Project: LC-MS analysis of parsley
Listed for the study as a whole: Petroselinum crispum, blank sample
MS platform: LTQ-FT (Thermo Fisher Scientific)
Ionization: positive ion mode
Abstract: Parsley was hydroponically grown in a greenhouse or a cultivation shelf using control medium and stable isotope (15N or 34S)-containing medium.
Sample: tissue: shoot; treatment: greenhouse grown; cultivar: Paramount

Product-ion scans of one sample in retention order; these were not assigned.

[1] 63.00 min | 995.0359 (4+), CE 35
1080.4915; 999
937.9596; 943
909.1637; 634
1069.8387; 614
1215.7842; 593
914.1702; 585
1201.9580; 359
975.2958; 353
1130.2333; 353
1238.2670; 350
774.2573; 323
771.0316; 321
1081.2778; 317
922.8647; 279
1118.7460; 229
1067.8052; 223
1007.9265; 218
909.8425; 215
1067.0415; 168
977.0867; 163
935.6451; 155
1170.5276; 139

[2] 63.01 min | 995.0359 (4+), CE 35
975.4142; 999
1070.1025; 771
1069.4324; 554
1157.5090; 503
937.8545; 464
1119.2661; 445
1081.5945; 324
1215.1492; 313
1067.9246; 277
1216.0334; 270
771.5210; 257
913.8561; 247
774.4934; 247
1356.2666; 229
933.6395; 222
1055.0233; 175
619.5934; 166
1202.4785; 165
1080.4161; 159
1370.8409; 135
1166.7532; 129
859.5203; 128

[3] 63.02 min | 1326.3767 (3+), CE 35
1604.3722; 999
1356.8813; 520
1462.9856; 508
1405.9667; 271
1462.2389; 240
1356.1097; 193
1617.5800; 116
771.0653; 103
1476.0164; 101
1036.2245; 100
1201.8374; 90
1406.9147; 74
1618.4579; 73
1118.8577; 70
1369.9492; 69
1167.3167; 64
1419.5394; 63
624.0677; 63
1735.4728; 58
1476.8558; 50
1370.5828; 46
1266.2443; 45

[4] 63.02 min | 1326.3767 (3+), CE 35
1617.1058; 999
1369.4321; 719
1603.7699; 614
1475.4584; 479
1356.0908; 306
1462.3818; 252
1370.1517; 225
1419.1771; 200
1238.5198; 179
1617.9437; 150
1405.8651; 130
1220.4751; 98
1476.1127; 97
725.3452; 83
1748.4196; 79
1266.1207; 76
1026.4521; 74
1214.9294; 73
1008.3795; 64
1007.1622; 63
1618.8749; 58
1371.0665; 58

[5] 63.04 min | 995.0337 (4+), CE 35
1069.5634; 999
1156.8398; 683
1081.3373; 624
937.5580; 569
905.1289; 547
1201.7231; 509
771.2230; 428
909.0945; 396
1129.7869; 395
1118.4844; 379
774.6290; 332
1370.1837; 319
975.5955; 298
1186.2889; 288
803.2007; 278
974.9038; 275
1035.8794; 273
1206.0889; 262
1072.9036; 254
1130.5200; 249
1215.2266; 235
622.8416; 234

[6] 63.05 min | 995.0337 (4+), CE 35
1214.7411; 999
909.1567; 949
1130.3059; 636
1080.2209; 558
1129.5153; 525
1069.6174; 462
765.8650; 413
913.8588; 383
724.7252; 313
1238.3239; 299
774.5536; 254
296.9161; 244
1078.5603; 237
832.3525; 232
1118.5337; 181
1408.4694; 174
532.9988; 170
1526.9093; 166
1369.4790; 165
1081.1011; 158
802.7905; 151
1010.3005; 145

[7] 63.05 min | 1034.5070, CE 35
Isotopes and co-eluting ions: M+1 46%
998.3730; 999
1016.4904; 684
836.1873; 201
1015.8738; 78
930.4319; 66
980.4675; 55
869.2728; 52
905.1957; 51
851.4489; 43
872.3914; 30
689.4276; 25

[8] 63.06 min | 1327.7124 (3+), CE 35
1463.1447; 999
1604.2942; 756
1605.1172; 625
1356.5745; 385
1357.2690; 320
1406.9065; 234
1406.0236; 212
1202.3569; 134
1618.4791; 127
1036.1509; 121
771.0654; 95
1357.9028; 90
1476.8448; 77
1067.5195; 75
1119.2361; 72
1370.2463; 68
1462.1581; 68
1266.0703; 65
1037.4165; 61
1167.2546; 59
1735.7224; 58
624.0503; 57

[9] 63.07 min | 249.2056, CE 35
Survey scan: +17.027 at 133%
173.0378; 999
114.8602; 299
117.0210; 116
230.9729; 104
174.9870; 68
101.0282; 50
205.0055; 28
134.9889; 23

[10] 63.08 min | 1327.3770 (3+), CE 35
1604.1366; 999
1462.7357; 953
1356.8171; 583
1604.9738; 362
1405.9576; 286
1617.6803; 234
1356.1671; 230
771.0432; 150
1476.3610; 143
1036.1152; 138
1370.2512; 132
1201.7183; 127
1618.5065; 116
624.1471; 102
1118.9460; 96
1419.5568; 94
1266.2207; 89
1735.7322; 84
1167.2551; 76
1406.7601; 69
1037.2574; 63
1202.5803; 56

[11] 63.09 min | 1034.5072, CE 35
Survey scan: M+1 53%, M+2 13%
998.2798; 999
1016.3455; 880
836.4148; 269
980.4913; 60
854.3629; 42
869.3959; 36
930.3782; 30
905.2545; 21
519.2126; 20

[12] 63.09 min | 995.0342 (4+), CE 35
1069.9170; 999
975.4946; 817
937.8411; 564
1130.3043; 465
1080.8315; 432
909.5066; 337
914.0403; 310
1116.9156; 303
930.0940; 283
977.5353; 266
1462.6356; 258
1202.1680; 236
1214.9233; 232
1156.9644; 218
770.5316; 201
775.6312; 198
1117.5950; 193
1239.7410; 191
1157.8591; 156
1118.9840; 153
1186.9634; 146
1067.5414; 144

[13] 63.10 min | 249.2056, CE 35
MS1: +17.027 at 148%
173.0991; 999
114.9016; 392
116.9893; 161
231.1325; 153
101.0062; 87
174.8754; 86
190.9973; 32
133.0623; 28
220.9227; 26
203.1878; 22

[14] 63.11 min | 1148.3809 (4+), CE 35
1334.4817; 999
961.4493; 393
1370.0863; 338
770.3876; 284
1419.2845; 235
926.1809; 222
1525.5757; 194
1468.7340; 164
819.8868; 151
1419.9095; 148
876.3748; 145
938.0437; 84
713.9801; 74
1044.3752; 73
1674.0198; 72
890.2437; 70
1526.3010; 65
962.3881; 59
1609.0781; 59
686.4476; 53
861.7367; 51
1469.4768; 51

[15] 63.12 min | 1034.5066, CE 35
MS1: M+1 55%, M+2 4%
998.3621; 999
1016.3184; 894
836.2701; 181
930.2534; 73
887.3196; 68
869.3190; 42
818.2797; 41
980.1914; 38

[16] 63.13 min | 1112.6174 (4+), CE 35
1518.6781; 999
705.0056; 384
1519.5078; 327
1012.9565; 204
648.2429; 90
1364.7892; 78
859.6666; 76
1408.6586; 71
1364.0345; 64
696.1216; 62
591.8679; 50
648.9219; 48
639.6692; 45
1050.7814; 45
1409.8103; 42
1576.0231; 40
950.4572; 28
1574.9154; 26
810.2947; 25
1013.8982; 24
736.8449; 22
821.3870; 21

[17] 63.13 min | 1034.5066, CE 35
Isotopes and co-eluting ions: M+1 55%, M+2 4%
1017.2629; 999
999.2197; 679
837.5428; 171
981.2598; 73
963.3177; 51
836.3888; 46
931.4446; 37
652.8907; 35
707.6299; 33
1017.9413; 31
855.3037; 30
888.2875; 21

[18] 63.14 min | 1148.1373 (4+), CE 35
1334.9159; 999
1419.5209; 823
961.7523; 683
1334.1376; 637
1370.3895; 546
876.5474; 544
926.1685; 453
827.5321; 204
826.8430; 196
770.8638; 184
1469.1815; 179
1369.6727; 175
1525.9266; 174
911.9934; 150
1420.4667; 131
1469.8285; 113
818.0371; 104
819.8717; 103
1609.9562; 99
972.3170; 76
904.8967; 74
1045.6476; 72

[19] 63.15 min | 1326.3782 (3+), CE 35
1605.0453; 999
1604.2245; 911
1463.4489; 697
1356.6177; 673
1462.7356; 565
1357.4199; 435
1406.8704; 337
1405.9999; 269
771.1044; 183
1036.2627; 170
1119.1644; 153
1617.8298; 151
1202.3446; 150
1618.7670; 136
623.9794; 127
1475.9634; 120
1370.9615; 116
1370.0305; 107
1462.1249; 93
1476.8500; 88
1735.6437; 86
1167.3831; 86

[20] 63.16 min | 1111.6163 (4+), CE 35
1519.0258; 999
704.9813; 281
1518.3063; 181
1013.0664; 181
648.5050; 149
1363.9928; 107
1408.6487; 80
1364.7642; 69
1050.6007; 52
950.4235; 51
591.9103; 46
1012.4468; 44
1575.1329; 43
859.8365; 41
583.0657; 39
1409.7001; 35
639.7522; 32
695.9243; 30
1520.1934; 27
682.1122; 26
535.2784; 26
809.9521; 25

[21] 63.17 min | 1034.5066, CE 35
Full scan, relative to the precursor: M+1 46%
999.2987; 999
1017.3003; 947
837.3231; 117
1016.6981; 63
981.4873; 51
870.0735; 40
906.3988; 21

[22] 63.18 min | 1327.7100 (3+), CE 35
1604.7065; 999
1357.1096; 525
1462.6127; 370
1463.4652; 337
1406.0199; 177
1406.7103; 125
1036.2419; 105
771.0653; 101
1618.1089; 100
1202.3335; 90
1356.2278; 89
1476.8555; 64
1735.5756; 58
1119.2726; 57
1370.8252; 53
772.1249; 52
623.9443; 43
1603.7386; 43
1037.3649; 41
1618.8807; 37
1512.1895; 34
606.3021; 33

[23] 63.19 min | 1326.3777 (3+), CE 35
1617.5602; 999
1475.7563; 901
1462.3137; 598
1369.7712; 595
1603.7889; 524
1616.8812; 483
1356.3020; 448
1369.1078; 328
1418.9708; 230
1214.6792; 188
771.2231; 123
1215.4219; 105
1127.3870; 103
1619.1456; 102
1120.9999; 99
1238.3601; 96
1405.8519; 87
1220.5054; 86
743.3156; 84
1129.8698; 81
1248.3237; 79
1748.3319; 71

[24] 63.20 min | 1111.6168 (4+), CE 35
1518.9238; 999
1518.2125; 988
704.9750; 570
1012.6453; 263
1363.6520; 219
648.4451; 199
1408.7072; 155
1574.7775; 123
695.7690; 107
591.8385; 82
1295.6523; 65
1575.5199; 55
988.5282; 54
535.0922; 54
1364.4950; 54
696.5676; 44
1235.0262; 43
728.7844; 43
630.3743; 39
737.2855; 37
1423.5198; 36
746.4025; 34

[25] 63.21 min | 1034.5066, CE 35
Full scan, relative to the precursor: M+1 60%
1017.4053; 999
999.2246; 685
1016.7714; 130
836.9022; 55
981.5272; 50
855.3809; 50
837.6315; 21

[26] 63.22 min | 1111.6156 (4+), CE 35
1518.7250; 999
704.9742; 346
1012.6416; 129
648.3903; 95
1364.0656; 85
1408.6279; 70
591.7333; 66
696.0035; 49
1517.9290; 48
1575.1069; 42
649.1912; 38
1050.5708; 37
859.4259; 34
639.1202; 32
1486.6194; 29
1409.7120; 27
582.8367; 25
1364.9198; 24
1069.5356; 22
1013.4489; 21

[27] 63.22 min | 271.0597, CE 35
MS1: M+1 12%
152.9412; 999
253.0915; 561
229.0361; 266
252.2617; 236
225.0277; 144
243.1287; 121
145.0522; 114
120.8649; 89
162.9875; 69
156.9639; 66
118.9810; 66
234.8211; 62
203.0893; 51
197.0953; 50
254.1579; 48
239.2318; 46
229.9940; 45
154.0091; 39
247.2833; 36
186.9531; 35
201.0781; 32
123.0429; 30

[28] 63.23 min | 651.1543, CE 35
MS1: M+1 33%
272.1372; 999
271.0785; 950
520.2456; 926
519.2422; 357
566.0688; 104
475.4706; 63
434.1395; 40
404.1959; 35
608.1425; 28
634.1396; 27
403.2238; 23
432.9414; 23

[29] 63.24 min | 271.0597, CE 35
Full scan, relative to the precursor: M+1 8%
152.9391; 999
253.1768; 685
228.9799; 359
230.0182; 161
118.9181; 121
238.9974; 119
225.0204; 118
145.1027; 103
203.1635; 99
243.1108; 98
163.0456; 81
121.1277; 73
211.0885; 59
254.1152; 54
153.9688; 52
187.0958; 40
193.1811; 37
169.1468; 36
206.8435; 35
215.0920; 34
161.0570; 34
226.2013; 33

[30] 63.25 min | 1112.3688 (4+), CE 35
1518.5375; 999
1012.8037; 276
704.8923; 275
648.4034; 206
1519.4056; 193
1363.9166; 113
1408.7162; 81
859.5751; 60
591.9185; 50
1575.5872; 41
1574.8363; 38
705.7205; 36
1486.5029; 35
1377.2316; 31
696.2295; 30
1409.5962; 25
1234.9458; 24
1050.5455; 23
526.4185; 20
